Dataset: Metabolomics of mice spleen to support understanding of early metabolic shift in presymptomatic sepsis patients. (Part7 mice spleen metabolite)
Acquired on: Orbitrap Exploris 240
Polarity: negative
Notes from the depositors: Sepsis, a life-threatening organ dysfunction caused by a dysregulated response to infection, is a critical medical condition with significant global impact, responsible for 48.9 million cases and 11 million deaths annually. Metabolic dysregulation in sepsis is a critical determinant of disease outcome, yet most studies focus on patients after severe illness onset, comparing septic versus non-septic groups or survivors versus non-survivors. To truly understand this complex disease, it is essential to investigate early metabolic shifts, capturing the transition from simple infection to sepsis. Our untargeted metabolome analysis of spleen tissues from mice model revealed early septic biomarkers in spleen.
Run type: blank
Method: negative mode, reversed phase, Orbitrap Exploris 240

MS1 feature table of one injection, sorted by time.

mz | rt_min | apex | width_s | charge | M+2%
509.797 | 4.16 | 3.3e4 | 10 | - | -
352.853 | 4.17 | 9.6e4 | 42 | - | -
102.934 | 4.17 | 8.0e4 | 40 | - | -
469.781 | 4.17 | 3.4e4 | 14 | - | -
228.897 | 4.17 | 3.1e4 | 14 | - | -
89.941 | 4.17 | 2.7e4 | 14 | - | -
244.884 | 4.17 | 2.7e4 | 52 | - | -
225.883 | 4.17 | 2.3e4 | 30 | - | -
162.934 | 4.20 | 2.6e4 | 46 | - | -
539.787 | 4.20 | 2.5e4 | 19 | - | -
673.705 | 4.20 | 2.5e4 | 13 | - | -
646.686 | 4.21 | 3.4e4 | 21 | - | -
235.910 | 4.21 | 2.7e4 | 120 | - | -
599.718 | 4.22 | 3.1e4 | 24 | - | -
305.860 | 4.22 | 3.1e4 | 18 | - | -
498.785 | 4.23 | 7.0e4 | 46 | 1 | -
601.717 | 4.23 | 2.3e4 | 185 | - | -
453.786 | 4.25 | 8.5e4 | 86 | 1 | -
263.866 | 4.27 | 5.1e4 | 39 | - | -
210.885 | 4.29 | 5.2e4 | 24 | - | -
212.882 | 4.30 | 3.9e4 | 47 | - | -
334.838 | 4.30 | 3.3e4 | 19 | - | -
451.791 | 4.30 | 2.2e4 | 52 | - | -
138.860 | 4.31 | 2.3e4 | 24 | - | -
483.795 | 4.36 | 2.2e4 | 30 | - | -
253.965 | 4.37 | 4.0e4 | 15 | - | -
216.871 | 4.37 | 3.5e4 | 8 | - | -
237.933 | 4.52 | 8.1e4 | 4 | - | -
227.905 | 4.52 | 7.2e4 | 4 | - | -
247.962 | 4.52 | 6.2e4 | 3 | - | -
229.902 | 4.52 | 5.6e4 | 4 | - | -
191.020 | 4.52 | 5.0e4 | 21 | - | -
239.931 | 4.52 | 2.4e4 | 5 | - | -
217.871 | 4.54 | 2.9e4 | 6 | - | -
99.926 | 4.54 | 2.3e4 | 20 | - | -
177.845 | 4.58 | 3.1e4 | 59 | - | -
128.871 | 4.58 | 2.9e4 | 70 | - | -
295.882 | 4.59 | 4.3e4 | 56 | - | -
211.831 | 4.59 | 2.5e4 | 35 | - | -
227.879 | 4.61 | 2.5e4 | 50 | - | -
255.861 | 4.65 | 3.0e4 | 43 | - | -
280.869 | 4.65 | 2.2e4 | 24 | - | -
102.934 | 4.66 | 7.7e4 | 109 | - | -
215.905 | 4.66 | 2.8e4 | 56 | - | -
159.869 | 4.75 | 5.3e4 | 51 | - | -
227.905 | 4.75 | 2.4e4 | 5 | - | -
220.896 | 4.77 | 2.3e4 | 6 | - | -
179.842 | 4.81 | 2.8e4 | 37 | - | -
137.036 | 4.82 | 3.4e4 | 19 | - | -
235.944 | 4.85 | 3.8e4 | 5 | - | -
273.827 | 4.85 | 2.2e4 | 63 | - | -
225.916 | 4.87 | 2.8e4 | 5 | - | -
146.935 | 4.87 | 2.3e4 | 6 | - | -
253.955 | 4.87 | 2.3e4 | 4 | - | -
283.856 | 4.94 | 9.9e4 | 69 | - | -
218.868 | 4.94 | 3.2e4 | 39 | - | -
230.843 | 4.95 | 6.5e4 | 69 | - | -
232.859 | 4.95 | 3.5e4 | 54 | - | -
216.870 | 4.95 | 3.3e4 | 42 | - | -
130.936 | 4.95 | 2.5e4 | 17 | - | -
165.844 | 4.96 | 8.3e4 | 69 | - | -
227.905 | 4.96 | 5.6e4 | 20 | - | -
259.816 | 4.96 | 3.2e4 | 37 | - | -
255.822 | 4.98 | 9.1e4 | 72 | - | -
257.819 | 4.98 | 8.6e4 | 74 | - | -
119.908 | 5.02 | 9.0e4 | 3 | - | -
242.887 | 5.02 | 8.2e4 | 87 | - | -
285.853 | 5.02 | 6.1e4 | 48 | - | -
163.897 | 5.02 | 5.0e4 | 3 | - | -
101.934 | 5.02 | 4.3e4 | 4 | - | -
157.863 | 5.02 | 4.2e4 | 31 | - | -
203.844 | 5.02 | 4.1e4 | 64 | - | -
216.871 | 5.04 | 3.4e4 | 14 | - | -
247.962 | 5.05 | 3.7e4 | 27 | - | -
267.848 | 5.06 | 4.7e4 | 74 | - | -
237.933 | 5.09 | 5.7e4 | 24 | - | -
239.931 | 5.09 | 2.3e4 | 22 | - | -
103.040 | 5.11 | 5.0e4 | 51 | - | -
229.902 | 5.11 | 4.4e4 | 26 | - | -
246.965 | 5.12 | 4.5e4 | 78 | - | -
195.904 | 5.13 | 2.4e4 | 9 | - | -
495.791 | 5.14 | 2.5e4 | 21 | - | -
230.874 | 5.14 | 2.5e4 | 24 | - | -
273.065 | 5.15 | 2.5e4 | 5 | - | -
126.874 | 5.17 | 4.6e4 | 69 | - | -
217.871 | 5.17 | 2.5e4 | 8 | - | -
269.877 | 5.17 | 2.2e4 | 45 | - | -
294.869 | 5.18 | 2.2e4 | 104 | - | -
234.856 | 5.18 | 2.2e4 | 58 | - | -
330.827 | 5.19 | 2.3e4 | 31 | - | -
208.977 | 5.19 | 2.2e4 | 33 | - | -
558.717 | 5.19 | 2.2e4 | 47 | - | -
332.796 | 5.21 | 2.6e4 | 35 | - | -
227.905 | 5.23 | 3.1e4 | 9 | - | -
237.933 | 5.23 | 2.5e4 | 9 | - | -
217.851 | 5.23 | 2.4e4 | 65 | - | -
191.861 | 5.24 | 2.4e4 | 19 | - | -
325.833 | 5.25 | 3.1e4 | 37 | - | -
523.774 | 5.26 | 2.2e4 | 31 | - | -
115.921 | 5.27 | 2.7e4 | 15 | - | -
